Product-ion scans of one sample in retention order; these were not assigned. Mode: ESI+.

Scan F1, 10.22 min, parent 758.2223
148.0652	61
149.0438	333
167.0547	151
221.0829	121
225.0421	299
226.0465	77
239.0945	302
240.0931	99
267.0006	103
268.9888	39
281.0504	228
285.0086	59
286.0085	45
299.0612	779
300.0627	190
301.0557	104
326.9641	90
341.0177	70
344.9759	103
345.9715	69
355.0680	268
356.0688	100
357.0652	44
359.0277	377
360.0281	68
361.0270	75
415.0384	192
416.0355	108
417.0304	41
429.0864	182
430.0866	59
431.0879	44
503.1110	312
504.1068	135
505.1113	67
758.2213	999

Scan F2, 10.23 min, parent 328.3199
101.0631	135
263.0281	35
270.2400	49
289.9926	54
310.3130	95
311.1014	43
311.2932	103
312.8927	46
313.1462	54
326.3396	46
328.3214	999

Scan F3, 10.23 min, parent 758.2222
147.0660	96
149.0451	175
167.0551	228
207.0264	72
209.0121	48
221.0849	79
225.0433	362
226.0420	59
239.0940	383
241.0913	75
266.9964	98
281.0500	236
282.0519	81
283.0307	78
285.0077	123
299.0618	739
300.0598	254
301.0586	140
326.9656	49
341.0166	178
342.0173	97
344.9784	124
355.0666	316
356.0727	105
359.0281	388
359.0654	59
360.0274	130
361.0249	74
415.0361	258
416.0359	79
429.0894	342
430.0978	81
503.1083	464
504.1094	194
505.1038	116
758.2226	999

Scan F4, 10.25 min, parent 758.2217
91.0552	51
147.0635	156
149.0423	197
167.0534	165
221.0844	125
225.0403	185
239.0938	235
240.0922	65
266.9991	44
281.0506	286
282.0506	96
283.0276	67
285.0111	103
299.0606	780
300.0632	178
301.0571	72
326.9657	76
341.0180	87
344.9772	122
345.9784	61
355.0700	207
356.0679	71
357.0700	71
359.0263	301
360.0247	78
360.9921	33
400.9820	54
415.0376	190
416.0352	71
429.0854	224
430.0891	88
503.1049	363
504.1066	202
505.1079	79
506.1163	63
758.2213	999

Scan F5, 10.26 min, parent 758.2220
147.0631	134
149.0442	135
167.0533	82
207.0307	53
221.0835	147
225.0410	191
226.0468	47
239.0937	212
240.0932	50
266.9990	47
268.0002	60
281.0496	204
283.0301	68
285.0070	87
299.0623	564
300.0612	192
301.0608	62
326.9583	47
341.0164	54
344.9800	53
355.0705	172
356.0684	103
357.0672	34
359.0284	295
360.0280	85
361.0303	37
415.0369	126
416.0381	57
417.0346	39
429.0897	190
430.0876	77
431.0826	79
503.1072	251
504.1077	122
505.1057	69
758.2212	999

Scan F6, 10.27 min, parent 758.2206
147.0624	144
149.0413	319
167.0557	357
207.0306	102
221.0832	335
223.0658	73
225.0414	392
239.0961	525
240.0944	102
266.9987	92
281.0500	396
282.0557	88
283.0465	83
299.0615	999
300.0605	167
301.0564	130
324.9868	80
326.9674	80
341.0173	166
344.9730	265
355.0695	229
356.0670	112
359.0271	643
360.0273	162
361.0250	185
415.0341	338
416.0412	132
417.0333	110
429.0876	257
430.0899	113
431.0881	78
503.1058	480
504.1069	160
505.1034	132
506.1031	79
758.2198	919

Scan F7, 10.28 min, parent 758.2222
147.0625	94
149.0442	239
167.0577	102
168.0598	50
207.0301	70
221.0824	127
225.0408	229
239.0937	296
240.0954	68
267.0003	76
281.0516	254
282.0505	59
283.0298	78
285.0078	103
286.0118	74
299.0602	542
300.0625	147
301.0598	88
326.9638	64
341.0198	53
344.9758	135
355.0684	258
356.0776	54
359.0268	335
360.0256	104
361.0244	48
415.0318	154
416.0319	91
418.9953	43
429.0878	216
430.0904	63
431.0833	47
503.1060	371
504.1118	199
505.1082	70
758.2230	999

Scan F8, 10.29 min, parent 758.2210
147.0641	64
149.0453	174
167.0551	133
207.0341	37
221.0838	72
225.0427	166
226.0442	53
239.0936	259
268.9894	32
281.0495	104
282.0482	66
283.0382	32
285.0101	101
295.1013	49
299.0611	594
300.0622	107
301.0587	116
302.0701	33
326.9684	67
341.0131	59
344.9762	110
345.9742	34
355.0694	147
356.0647	49
359.0292	248
360.0364	47
400.9971	34
415.0351	185
429.0891	203
430.0874	71
431.0878	43
503.1033	287
504.1044	154
505.1043	121
741.2014	37
758.2224	999

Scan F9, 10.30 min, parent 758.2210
147.0639	132
149.0439	325
167.0527	98
207.0307	93
221.0868	159
225.0440	190
226.0418	63
239.0931	311
240.0935	68
267.0017	102
281.0498	278
282.0574	50
283.0302	109
285.0086	92
295.1015	108
299.0603	730
300.0610	151
301.0598	187
324.9879	70
326.9640	118
341.0165	110
344.9780	105
355.0695	229
356.0729	108
359.0285	478
360.0247	167
361.0272	77
415.0335	126
416.0363	88
417.0423	52
429.0883	181
430.0886	106
503.1075	354
504.1048	154
505.1126	88
758.2230	999

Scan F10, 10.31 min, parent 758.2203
147.0648	184
149.0445	287
167.0549	226
221.0802	122
225.0426	407
226.0381	75
239.0953	295
240.0906	58
241.0965	66
266.9947	62
281.0517	304
282.0470	94
285.0071	94
287.0063	58
295.1016	70
299.0601	917
300.0607	239
301.0549	70
326.9660	93
341.0140	181
344.9805	188
355.0702	289
356.0688	64
359.0302	408
360.0286	180
361.0267	135
415.0347	246
416.0309	83
417.0338	123
429.0887	289
430.0877	79
431.0931	74
503.1064	560
504.1111	199
505.1039	88
758.2203	999

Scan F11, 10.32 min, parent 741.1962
147.0627	142
149.0423	338
167.0543	98
191.0033	92
221.0810	209
225.0444	463
227.0398	90
239.0929	353
240.1020	98
241.0986	61
266.9966	166
281.0482	229
282.0520	93
283.0472	66
285.0082	105
295.1120	90
299.0603	999
300.0636	258
301.0595	158
313.1085	80
341.0212	92
344.9702	103
345.9940	71
355.0700	441
357.0614	64
359.0281	399
360.0336	170
361.0252	63
370.1214	76
415.0322	66
416.0476	63
429.0868	520
430.0872	176
503.1077	492
504.1108	456
505.1088	171

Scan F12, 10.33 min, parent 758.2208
147.0659	118
149.0439	212
167.0560	124
207.0323	55
221.0864	104
225.0417	277
226.0446	45
239.0952	208
240.0932	62
267.0006	52
281.0512	338
282.0480	61
283.0336	63
285.0141	99
295.1043	46
299.0612	634
300.0643	201
301.0596	128
326.9633	104
341.0219	120
342.0200	52
344.9745	134
355.0690	239
357.0714	61
359.0282	290
360.0254	99
415.0356	147
416.0357	74
417.0384	45
429.0879	320
430.0934	92
431.0874	71
503.1054	302
504.1064	154
505.1042	84
758.2193	999

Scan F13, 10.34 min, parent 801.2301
147.0670	235
149.0430	84
168.0545	88
221.0832	266
225.0429	105
239.0896	221
281.0472	210
281.0746	88
282.0521	203
283.0473	224
285.0042	158
299.0629	820
300.0657	354
301.0639	210
325.9917	130
345.9891	116
346.9716	95
355.0732	193
356.0698	126
357.0568	88
359.0220	165
360.0295	260
398.7298	95
415.0316	144
417.0319	112
418.9932	91
429.0806	214
430.0924	393
431.0873	228
488.6870	112
503.1051	999
504.1053	354
505.1089	112
619.0815	91
648.6489	91
726.1555	102

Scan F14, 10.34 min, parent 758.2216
147.0622	154
149.0446	349
150.0407	54
167.0542	179
208.0307	52
221.0832	134
225.0422	572
226.0424	68
239.0940	365
240.0894	61
266.9964	103
281.0502	295
283.0230	64
285.0127	203
286.0077	57
299.0615	701
300.0616	261
301.0581	104
326.9643	83
327.9668	60
341.0188	189
343.0103	89
344.9841	198
355.0703	235
356.0658	70
359.0282	559
360.0273	119
361.0308	63
415.0350	215
416.0385	79
429.0898	208
430.0879	155
503.1103	294
504.1050	232
505.1061	179
758.2227	999

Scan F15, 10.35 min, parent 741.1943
147.0612	52
149.0458	173
150.0468	39
167.0531	64
207.0342	106
221.0821	72
223.0918	39
225.0398	96
239.0980	251
240.0936	71
265.0146	46
281.0518	198
283.0277	124
284.9936	41
295.1029	47
297.0886	44
299.0609	999
300.0617	314
301.0581	100
326.9636	39
341.0228	52
344.9797	70
355.0681	205
356.0687	77
359.0268	262
361.0253	65
415.0426	144
416.0388	66
429.0859	390
430.0832	235
431.0819	141
503.1086	545
504.1063	311
505.1092	147
506.0986	50
519.1437	40

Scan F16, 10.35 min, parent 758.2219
147.0652	71
149.0425	158
167.0533	140
207.0302	73
221.0826	225
225.0404	174
239.0941	218
240.0929	41
241.0951	45
266.9985	87
281.0478	220
282.0524	83
283.0268	46
285.0114	92
295.1020	47
299.0602	603
300.0624	249
301.0574	98
326.9638	91
341.0193	46
344.9786	106
355.0687	198
356.0689	65
359.0268	320
360.0260	109
361.0206	47
415.0373	151
416.0356	52
417.0290	45
429.0842	164
431.0832	55
503.1037	285
504.1082	161
505.1017	76
506.1019	45
758.2218	999

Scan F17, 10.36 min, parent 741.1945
91.0544	52
147.0653	64
147.0722	78
149.0451	166
167.0536	91
207.0331	72
221.0870	270
222.0789	91
225.0437	123
239.0958	315
265.0207	50
267.0034	94
281.0489	306
282.0533	102
284.0229	71
285.0077	55
295.1020	85
299.0610	999
300.0604	183
301.0662	89
302.0669	57
341.0172	67
355.0172	53
355.0718	366
356.0673	131
359.0291	275
360.0270	116
361.0348	60
415.0387	134
416.0391	98
429.0895	359
430.0938	224
431.0844	99
503.1054	602
504.1093	247
505.1007	189

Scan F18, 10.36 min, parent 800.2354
149.0423	254
162.0596	127
167.0522	166
184.0687	92
190.9989	118
207.0305	289
213.0458	114
221.0856	145
225.0395	96
239.1025	394
240.0870	88
256.8201	96
266.9943	114
281.0545	272
282.0548	127
285.0062	202
299.0638	999
300.0661	263
301.0710	114
342.0260	140
343.0133	188
344.0065	101
344.9785	386
355.0688	228
359.0237	280
401.9862	145
416.0418	114
429.0876	206
430.0887	223
503.1050	526
504.1079	298
505.1005	254
507.1069	114
646.0697	118
727.1763	140
741.1749	140

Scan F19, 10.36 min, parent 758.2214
147.0633	80
149.0424	413
150.0437	61
167.0532	145
207.0286	79
221.0840	133
223.0577	66
225.0405	368
226.0445	74
239.0951	338
241.0922	116
266.9984	175
281.0501	422
282.0521	75
283.0422	58
285.0075	163
299.0605	773
300.0637	201
301.0549	80
341.0150	195
344.9747	63
345.9657	62
355.0688	250
356.0725	108
359.0268	425
360.0338	88
361.0282	115
415.0380	212
416.0357	50
418.9971	62
429.0871	213
430.0866	74
503.1110	367
504.1125	197
505.1089	104
758.2241	999

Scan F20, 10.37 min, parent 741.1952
147.0649	140
149.0456	138
167.0531	99
221.0851	99
225.0420	115
226.0367	49
239.0950	218
240.0887	62
241.0891	44
267.0059	56
281.0499	218
283.0247	76
283.0526	56
285.0050	69
295.1020	121
296.1049	54
299.0606	999
300.0641	202
301.0530	142
302.0609	52
341.0152	74
344.9727	120
355.0697	281
356.0691	52
359.0280	290
360.0219	88
415.0322	71
416.0316	66
417.0252	68
429.0854	509
430.0898	180
431.0873	125
503.1031	587
504.1058	235
505.1079	200
506.1062	74

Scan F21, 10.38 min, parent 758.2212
147.0612	129
149.0421	283
167.0530	158
207.0316	138
221.0834	134
223.0620	51
225.0422	295
226.0429	50
239.0943	288
240.0977	47
266.9973	52
281.0503	326
282.0498	51
283.0255	64
285.0107	93
295.1002	71
299.0603	782
300.0612	148
301.0542	78
341.0176	167
344.9751	168
355.0679	221
356.0656	124
359.0272	430
360.0294	168
415.0387	240
416.0421	73
417.0268	54
429.0857	222
430.0949	92
431.0869	73
475.0009	57
503.1098	320
504.1041	161
505.1101	117
758.2190	999

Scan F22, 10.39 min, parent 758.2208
147.0634	230
149.0441	214
167.0542	144
207.0328	128
221.0798	123
225.0411	233
226.0434	92
239.0947	291
241.0964	50
266.9959	60
281.0504	273
282.0564	63
283.0409	56
285.0099	66
286.0092	78
299.0609	781
300.0640	154
301.0583	75
326.9651	80
341.0145	141
344.9759	141
355.0684	183
356.0711	133
359.0272	359
360.0241	179
361.0226	90
415.0374	217
416.0364	83
429.0870	326
430.0924	66
431.0909	88
503.1076	499
504.1102	204
505.1106	114
741.2029	47
758.2183	999

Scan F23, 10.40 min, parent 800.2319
147.0659	226
149.0453	159
225.0403	95
239.0954	226
242.0945	108
248.9847	140
252.0320	73
268.9621	80
281.0501	140
282.0558	140
296.1112	83
299.0599	999
300.0578	99
301.0710	92
302.0581	89
324.9840	80
328.9626	73
341.0143	267
344.9915	73
348.1885	102
355.0655	191
357.0612	76
359.0325	150
360.0337	99
361.0204	121
414.6807	80
415.0340	80
416.0575	73
429.0867	652
430.0912	242
431.0831	169
503.1058	391
504.1076	95
505.1010	398
740.0593	95
741.1936	99

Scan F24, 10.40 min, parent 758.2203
147.0647	190
149.0433	285
167.0544	165
207.0306	94
221.0845	167
222.0856	71
223.0666	119
225.0417	400
226.0432	70
239.0939	340
240.0947	74
265.0232	123
281.0483	328
282.0509	104
283.0422	88
299.0604	873
300.0544	80
301.0582	111
327.9663	78
341.0211	239
344.9767	192
345.9769	83
355.0693	202
356.0747	111
359.0278	527
361.0252	123
415.0362	224
416.0440	92
417.0298	95
429.0874	274
430.0870	142
431.0842	105
503.1042	422
504.1055	150
505.1017	88
758.2230	999

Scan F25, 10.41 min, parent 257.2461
87.0447	52
95.0849	52
97.0608	71
102.0619	49
103.0738	95
115.0745	45
117.0902	56
135.1012	45
138.0846	56
138.9055	71
140.0773	58
142.0421	39
145.1177	45
165.1614	54
171.9730	28
188.0837	32
198.8673	52
215.2038	37
257.2475	999

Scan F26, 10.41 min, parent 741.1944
147.0650	76
149.0440	110
150.0383	64
165.0699	61
167.0490	92
221.0817	122
225.0406	125
239.0949	163
266.9937	66
267.9936	67
268.9885	47
281.0537	220
282.0528	84
283.0303	72
285.0089	84
295.1013	61
299.0598	999
300.0598	189
301.0573	190
341.0216	72
343.0043	61
344.9736	131
355.0732	257
356.0687	72
359.0394	146
371.1073	48
373.0984	48
415.0392	52
416.0324	64
417.0294	57
429.0860	347
430.0732	58
430.0960	66
503.1095	534
504.1104	283
505.1036	128

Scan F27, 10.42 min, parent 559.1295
83.0861	69
205.0191	41
208.0280	82
223.0641	56
224.0585	106
225.0356	43
225.0561	170
226.0439	63
227.0522	50
241.0695	50
265.0201	47
267.0018	39
279.9527	39
299.0822	78
299.3329	52
300.0646	54
301.0847	58
339.2049	52
356.0725	73
357.0650	91
357.1430	35
358.0711	80
372.1057	54
373.0952	201
374.1000	95
388.7389	41
421.8034	37
429.0832	35
440.0816	39
484.7464	54
502.6099	76
505.1021	80
515.1503	45
519.9131	37
521.1227	50
559.1303	999

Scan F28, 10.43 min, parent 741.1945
149.0473	113
167.0547	153
169.0556	74
221.0832	156
225.0412	94
239.0924	319
267.0002	75
281.0520	171
282.0571	44
283.0307	48
285.0093	50
295.1092	55
299.0598	999
300.0590	247
301.0579	163
323.0851	43
326.9766	60
341.0156	80
342.9909	56
344.9835	90
355.0712	278
356.0689	53
357.0679	97
359.0261	237
360.0242	65
361.0226	88
369.1189	49
415.0373	131
417.0309	80
429.0886	493
430.0893	177
431.0803	86
503.1067	570
504.1079	221
505.1085	126
506.1093	115

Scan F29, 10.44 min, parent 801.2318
147.0669	168
149.0431	308
149.0621	107
167.0528	183
168.0574	143
207.0363	197
221.0817	154
225.0306	115
226.0387	172
239.0927	229
240.9416	140
265.0221	183
281.0505	584
285.0091	193
299.0610	999
300.0629	333
301.0641	193
326.9656	183
341.0081	308
342.0236	136
344.9748	175
355.0764	440
356.0699	172
357.0673	140
359.0264	337
415.0302	283
415.7110	104
416.0332	115
429.0821	365
430.0789	240
433.0615	129
503.1042	598
504.1126	376
505.1055	165
506.1136	240
507.0892	122

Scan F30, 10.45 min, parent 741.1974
147.0647	134
149.0424	150
167.0539	141
207.0305	49
221.0859	71
223.0636	51
225.0431	183
239.0928	290
240.0950	91
267.0053	93
281.0503	168
282.0529	76
285.0082	105
295.1012	62
299.0607	999
300.0612	267
301.0540	150
326.9665	57
341.0164	134
344.9751	97
355.0661	172
356.0736	105
357.0729	60
359.0277	176
361.0239	45
370.1206	42
415.0336	68
415.0628	42
416.0368	49
429.0864	378
430.0882	241
503.1081	556
504.1053	328
505.1060	195
506.1013	90
507.0985	42

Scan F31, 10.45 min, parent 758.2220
147.0645	119
149.0436	229
167.0540	147
207.0314	72
221.0853	122
223.0647	56
225.0419	259
226.0470	66
239.0938	289
240.0987	55
266.9983	132
281.0506	260
282.0495	59
283.0308	58
285.0081	83
299.0610	792
300.0602	163
301.0576	71
326.9653	73
341.0142	151
344.9733	94
345.9767	59
355.0714	188
356.0697	104
359.0276	373
360.0343	101
361.0293	93
369.1197	60
415.0367	199
416.0404	58
429.0883	164
430.0892	106
503.1093	339
504.1087	199
505.1025	119
758.2237	999

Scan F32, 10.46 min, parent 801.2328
91.0567	118
147.0647	152
149.0424	277
167.0553	110
225.0435	163
239.0917	357
242.1097	125
281.0485	201
283.0331	251
285.0089	137
286.0086	106
292.1486	95
296.1491	110
297.1089	95
299.0608	999
300.0623	539
301.0610	179
341.0149	194
345.9700	216
355.0670	410
357.0714	122
359.0309	308
360.0266	353
415.0400	418
417.0482	106
429.0912	406
430.0967	323
431.0879	475
468.6577	114
503.1068	623
504.1114	406
505.1004	205
506.3586	106
559.4265	140
647.4082	103
678.6246	99

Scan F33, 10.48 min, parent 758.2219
147.0644	211
149.0440	367
150.0459	57
167.0545	312
207.0309	100
221.0811	126
225.0436	352
226.0426	104
239.0921	380
241.0914	60
281.0479	348
282.0508	80
283.0460	74
285.0067	126
299.0611	717
300.0611	219
301.0547	112
341.0169	114
344.9751	110
345.9797	88
355.0691	259
356.0700	105
359.0287	500
360.0254	100
361.0238	69
415.0309	185
416.0359	115
417.0352	59
418.9944	57
429.0880	239
430.0880	86
431.0803	91
503.1067	341
504.1044	151
505.1040	159
758.2223	999

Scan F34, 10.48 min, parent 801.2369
138.8935	63
147.0678	66
149.0451	290
167.0513	70
207.0296	100
225.0414	129
226.0457	152
239.0882	91
240.0878	72
279.2440	70
281.0547	195
285.0342	136
286.0152	59
295.1037	97
299.0609	999
300.0613	329
301.0596	324
327.9674	86
344.9867	91
355.0656	455
356.0684	150
359.0251	95
360.0336	116
371.1078	66
373.0711	70
415.0348	140
429.0934	569
430.0859	202
431.0776	165
503.1085	714
504.0110	61
504.1102	390
505.0967	329
506.1045	170
507.1119	84
743.2064	63

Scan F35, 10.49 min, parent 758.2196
147.0650	145
149.0439	318
167.0533	125
221.0828	152
225.0420	342
226.0406	61
239.0914	250
240.0940	99
267.0011	115
281.0490	213
282.0508	89
283.0304	70
283.0480	55
285.0084	148
295.1010	48
299.0596	688
300.0621	112
301.0576	142
324.9857	65
326.9650	69
341.0159	152
344.9760	188
355.0688	214
356.0703	75
359.0272	377
360.0326	74
400.9859	61
415.0326	198
416.0366	48
429.0880	243
430.0889	123
431.0909	49
503.1093	387
504.1048	193
505.1020	141
758.2226	999

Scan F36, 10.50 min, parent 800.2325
125.0326	77
138.9067	65
149.0423	157
167.0537	182
221.0843	102
231.1347	82
239.0894	130
240.0865	67
281.0474	237
282.0570	77
285.0062	105
295.0908	97
299.0634	999
300.0680	347
301.0564	152
327.9800	127
344.9751	130
355.0660	195
356.0730	102
359.0264	485
415.0386	82
429.0805	387
430.0869	277
431.0844	87
431.2693	67
491.0525	67
503.1106	897
504.1057	467
505.0606	67
505.1101	232
506.1122	125
507.1030	107
517.0165	207
520.1492	150
725.1590	102
741.1992	72

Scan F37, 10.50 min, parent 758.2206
147.0655	156
149.0439	340
150.0437	70
151.0415	55
167.0561	136
207.0302	96
221.0849	102
225.0416	405
226.0412	77
239.0947	279
240.0953	93
266.9997	87
281.0521	261
282.0533	105
285.0069	191
299.0605	999
300.0623	125
301.0585	56
326.9628	88
341.0139	151
344.9767	112
355.0725	208
356.0654	75
357.0649	88
359.0274	328
360.0231	92
361.0285	84
415.0362	170
416.0349	113
417.0350	55
429.0887	337
430.0856	89
503.1065	350
504.1053	207
505.1054	58
758.2222	987

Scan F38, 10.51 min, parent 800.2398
149.0461	121
167.0536	195
168.0397	59
221.0821	190
225.0448	145
242.0840	55
281.0526	102
291.1899	55
296.0999	74
299.0614	999
300.0769	185
301.0514	62
326.9609	136
344.9774	131
345.9748	57
355.0653	333
356.0646	78
357.0306	57
359.0306	219
360.0254	88
361.0255	159
370.1318	59
415.0398	185
416.0416	64
417.0533	59
429.0879	90
430.0888	147
431.0844	67
431.1261	76
476.9680	88
503.1084	340
504.1101	221
505.1030	174
506.0944	81
601.0776	64
616.7964	69

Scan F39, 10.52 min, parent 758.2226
147.0653	70
149.0434	183
150.0460	70
167.0536	139
207.0315	60
221.0840	162
222.0823	58
225.0432	260
239.0932	259
240.0931	77
281.0501	207
282.0527	57
283.0394	53
285.0100	114
295.1017	60
299.0621	634
300.0620	169
301.0613	105
326.9660	114
327.9640	41
341.0145	104
343.0153	65
344.9741	93
355.0681	166
356.0700	55
359.0304	267
360.0296	136
361.0270	76
415.0318	207
429.0896	181
430.0911	64
503.1079	393
504.1079	179
505.1064	112
506.1102	45
758.2204	999

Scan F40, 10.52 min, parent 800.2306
149.0426	305
167.0648	108
221.0860	139
225.0391	115
226.0488	105
239.0932	217
266.9920	180
281.0475	403
282.0537	180
283.0257	112
299.0604	992
300.0604	261
301.0567	180
341.0205	108
342.9991	169
355.0701	437
356.0686	190
357.0607	132
359.0354	423
362.0167	91
371.1093	250
385.9624	102
415.0358	190
416.0406	173
425.0486	119
429.0945	498
430.0920	196
431.0834	152
445.1120	132
446.1096	125
503.1063	999
504.0576	112
504.1089	847
505.0989	305
506.1233	139
795.2142	98

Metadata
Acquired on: maXis
Sample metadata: run type: standard; material: tiliroside; method: maXis
Data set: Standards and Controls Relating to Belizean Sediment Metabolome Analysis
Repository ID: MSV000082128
